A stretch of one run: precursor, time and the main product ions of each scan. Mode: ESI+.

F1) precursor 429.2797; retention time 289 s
vs, 50-100%:
429.280
m, 5-20%:
90.981 / 93.064 / 97.066 / 133.071 / 149.052 / 161.005 / 164.998 / 179.018 / 193.031 / 217.988 / 260.165 / 277.097 / 337.880 / 373.355 / 385.145 / 387.240 / 400.066 / 407.063 / 413.313 / 414.969 / 420.518
w, 0-5%:
194.928 / 196.001 / 205.042 / 219.031 / 228.191 / 318.020

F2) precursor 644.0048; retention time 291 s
vs, 50-100%:
644.009
m, 5-20%:
117.091 / 149.058 / 149.087 / 173.126 / 178.053 / 201.081 / 206.920 / 221.022 / 235.109 / 248.957 / 250.981 / 277.129 / 283.990 / 329.154 / 330.991 / 337.106 / 345.963 / 373.077 / 379.122 / 436.035 / 551.538 / 596.028 / 599.075 / 604.126 / 616.301 / 636.848 / 642.322

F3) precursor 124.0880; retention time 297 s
vs, 50-100%:
124.087
m, 5-20%:
83.062 / 84.060
w, 0-5%:
90.943

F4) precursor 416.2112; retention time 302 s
vs, 50-100%:
119.086
s, 20-50%:
120.089 / 135.080
m, 5-20%:
149.061 / 281.141 / 399.319
w, 0-5%:
134.115

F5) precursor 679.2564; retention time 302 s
vs, 50-100%:
365.136
s, 20-50%:
337.105 / 366.141
m, 5-20%:
338.106
w, 0-5%:
243.094 / 365.093 / 436.839 / 437.195

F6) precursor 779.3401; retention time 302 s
vs, 50-100%:
437.188
s, 20-50%:
438.195
m, 5-20%:
177.061 / 179.003 / 249.046 / 252.916 / 263.009 / 290.019 / 297.078 / 308.188 / 327.746 / 365.090 / 385.013 / 387.120 / 401.902 / 437.118 / 447.164 / 458.877 / 467.002 / 471.179 / 562.207 / 602.334 / 613.599 / 644.006 / 647.059 / 689.094 / 694.978 / 723.297

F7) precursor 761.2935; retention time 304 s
vs, 50-100%:
299.136 / 475.169
s, 20-50%:
300.146 / 476.173 / 583.273 / 759.294
m, 5-20%:
123.046 / 126.003 / 170.105 / 190.026 / 221.028 / 224.114 / 238.111 / 241.133 / 271.161 / 272.161 / 323.196 / 326.861 / 337.100 / 343.177 / 391.090 / 467.850 / 568.430 / 585.277 / 663.002 / 719.289 / 721.322 / 759.213

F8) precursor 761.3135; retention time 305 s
vs, 50-100%:
299.136 / 475.172
s, 20-50%:
241.135 / 300.137 / 476.174 / 759.286
m, 5-20%:
166.091 / 184.074 / 191.077 / 214.144 / 239.123 / 271.078 / 271.145 / 297.125 / 354.774 / 391.237 / 430.866 / 432.039 / 445.232 / 543.905 / 564.197 / 582.259 / 584.257 / 644.649 / 682.798 / 699.987 / 733.674 / 761.309

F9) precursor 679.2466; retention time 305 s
vs, 50-100%:
365.135
s, 20-50%:
337.105
m, 5-20%:
338.110 / 353.273 / 365.077 / 366.138

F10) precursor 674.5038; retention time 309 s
vs, 50-100%:
365.140 / 674.498
s, 20-50%:
175.135 / 337.106 / 365.109 / 537.505 / 657.486
m, 5-20%:
117.092 / 123.081 / 147.080 / 180.104 / 184.077 / 213.967 / 239.087 / 243.091 / 292.224 / 304.063 / 304.962 / 323.276 / 343.139 / 437.478 / 465.367 / 469.027 / 555.177 / 598.062 / 602.031 / 622.021 / 658.492

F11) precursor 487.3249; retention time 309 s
vs, 50-100%:
487.321
m, 5-20%:
149.057 / 162.113 / 163.076 / 177.012 / 189.008 / 197.003 / 239.039 / 251.087 / 257.977 / 298.904 / 315.117 / 337.095 / 366.199 / 367.171 / 367.963 / 371.210 / 373.099 / 391.093 / 397.237 / 407.044 / 408.059 / 427.095 / 430.906 / 439.841 / 467.126 / 484.295 / 485.347

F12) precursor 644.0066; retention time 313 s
vs, 50-100%:
644.006
m, 5-20%:
149.034 / 157.070 / 159.131 / 191.072 / 214.972 / 216.014 / 216.975 / 267.944 / 351.153 / 370.872 / 374.998 / 402.018 / 408.668 / 417.077 / 486.257 / 503.251 / 503.596 / 515.198 / 524.801 / 526.269 / 584.759 / 591.405 / 596.384 / 599.016 / 602.216 / 612.979 / 642.377

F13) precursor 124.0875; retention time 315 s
vs, 50-100%:
124.086
m, 5-20%:
109.028
w, 0-5%:
99.948

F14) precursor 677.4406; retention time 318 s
vs, 50-100%:
337.107 / 365.136
s, 20-50%:
366.140
m, 5-20%:
338.103 / 677.449
w, 0-5%:
263.050

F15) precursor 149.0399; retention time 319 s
vs, 50-100%:
105.034
m, 5-20%:
79.052 / 91.004 / 95.050 / 106.036

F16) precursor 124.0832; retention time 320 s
vs, 50-100%:
83.060

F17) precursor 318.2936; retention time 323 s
vs, 50-100%:
318.297
s, 20-50%:
149.060 / 150.062 / 282.282
m, 5-20%:
82.944 / 106.040 / 151.060 / 166.988 / 167.105 / 184.057 / 208.969 / 231.142 / 259.101 / 264.235 / 265.262 / 268.975 / 274.012 / 278.146 / 289.005 / 295.015 / 299.260 / 300.292
w, 0-5%:
166.963 / 266.150

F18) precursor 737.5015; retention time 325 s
vs, 50-100%:
737.500
w, 0-5%:
156.905 / 176.134 / 195.988 / 227.015 / 270.978 / 301.021 / 337.106 / 338.103 / 361.121 / 429.024 / 438.886 / 442.894 / 454.731 / 492.195 / 508.317 / 523.374 / 538.786 / 594.226 / 600.464 / 605.468 / 630.245 / 652.048 / 676.976 / 687.482 / 708.233 / 716.878 / 733.481

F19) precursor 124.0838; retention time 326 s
vs, 50-100%:
124.087
m, 5-20%:
96.079
w, 0-5%:
84.046 / 99.949 / 107.059

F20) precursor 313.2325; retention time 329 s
vs, 50-100%:
149.059
m, 5-20%:
105.033 / 313.234

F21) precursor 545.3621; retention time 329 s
vs, 50-100%:
545.365
s, 20-50%:
337.112
m, 5-20%:
86.096 / 162.112 / 164.019 / 176.892 / 194.046 / 221.077 / 230.085 / 244.018 / 267.218 / 320.057 / 334.104 / 372.060 / 380.075 / 383.031 / 384.678 / 401.040 / 427.267 / 448.949 / 470.083 / 485.357 / 493.997 / 496.262 / 503.332 / 517.108 / 519.147 / 520.142

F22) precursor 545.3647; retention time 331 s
vs, 50-100%:
545.368
m, 5-20%:
116.015 / 162.113 / 170.932 / 184.916 / 221.010 / 233.101 / 234.073 / 255.005 / 256.267 / 264.070 / 271.936 / 285.070 / 298.092 / 313.236 / 335.349 / 337.105 / 338.126 / 347.879 / 365.114 / 366.141 / 368.230 / 410.967 / 462.929 / 471.694 / 499.190 / 501.582 / 542.291

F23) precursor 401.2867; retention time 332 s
vs, 50-100%:
401.285
s, 20-50%:
399.312
m, 5-20%:
163.082 / 310.932 / 329.679 / 354.999 / 356.001 / 387.005 / 399.081
w, 0-5%:
122.090 / 163.151 / 194.936 / 215.026 / 217.151 / 251.977 / 277.943 / 297.683 / 300.875 / 334.105 / 344.038 / 368.009 / 369.007 / 376.007 / 377.003 / 381.469 / 383.337 / 384.327 / 397.161

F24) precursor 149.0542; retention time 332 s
vs, 50-100%:
105.035
m, 5-20%:
105.965 / 124.901

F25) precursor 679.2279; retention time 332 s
vs, 50-100%:
365.136
s, 20-50%:
337.103
m, 5-20%:
338.111 / 365.095 / 366.139 / 677.369

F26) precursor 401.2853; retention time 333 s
vs, 50-100%:
401.281
s, 20-50%:
399.306
m, 5-20%:
80.947 / 118.965 / 133.969 / 163.075 / 168.032 / 210.055 / 212.001 / 226.144 / 247.938 / 285.938 / 290.937 / 316.940 / 321.060 / 331.929 / 340.175 / 352.393 / 357.004 / 359.285 / 363.169 / 366.995 / 373.947 / 381.275 / 381.748 / 381.929 / 399.096 / 399.412

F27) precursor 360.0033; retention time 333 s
vs, 50-100%:
163.076
s, 20-50%:
358.262
m, 5-20%:
85.066 / 105.032 / 106.035 / 123.111 / 137.096 / 157.003 / 164.073 / 205.007 / 210.913 / 258.142 / 264.976 / 287.048 / 300.152 / 307.003 / 317.005 / 329.256 / 336.895 / 341.258 / 343.228

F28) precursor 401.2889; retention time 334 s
vs, 50-100%:
401.285
m, 5-20%:
135.005 / 149.057 / 159.108 / 196.993 / 247.940 / 305.988 / 306.046 / 313.915 / 326.227 / 334.013 / 343.992 / 356.978 / 386.973 / 399.306
w, 0-5%:
97.991 / 135.967 / 160.984 / 197.017 / 216.127 / 345.048 / 349.112 / 367.996 / 378.997 / 390.103 / 394.973 / 399.089 / 399.253

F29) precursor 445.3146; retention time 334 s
vs, 50-100%:
445.309
m, 5-20%:
99.986 / 116.991 / 136.074 / 140.070 / 151.032 / 182.076 / 210.960 / 228.922 / 230.930 / 251.080 / 259.039 / 290.921 / 295.220 / 314.921 / 339.947 / 341.095 / 347.195 / 377.020 / 389.105 / 395.039 / 397.147 / 407.055 / 409.942 / 426.318 / 427.281 / 434.169 / 443.339

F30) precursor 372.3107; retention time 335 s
vs, 50-100%:
372.308
s, 20-50%:
85.028
m, 5-20%:
116.072 / 142.002 / 147.067 / 147.114 / 149.063 / 197.084 / 206.199 / 207.019 / 211.191 / 215.018 / 247.940 / 255.224 / 260.060 / 267.950 / 268.222 / 285.939 / 316.138 / 329.013 / 331.903 / 347.980 / 353.173 / 358.011 / 360.013 / 370.209 / 370.303 / 370.342

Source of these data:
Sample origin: Homo sapiens
MS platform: impact
Preparation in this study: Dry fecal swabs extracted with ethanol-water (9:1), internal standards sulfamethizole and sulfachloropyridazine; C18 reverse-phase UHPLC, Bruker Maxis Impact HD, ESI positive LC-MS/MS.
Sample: clinical group: healthy; time: day 2; extract: ethanol-water (9:1); method: C18 reverse phase, ESI positive, Maxis Impact HD; material: feces
Dataset: Malawi Legume Study
Accession: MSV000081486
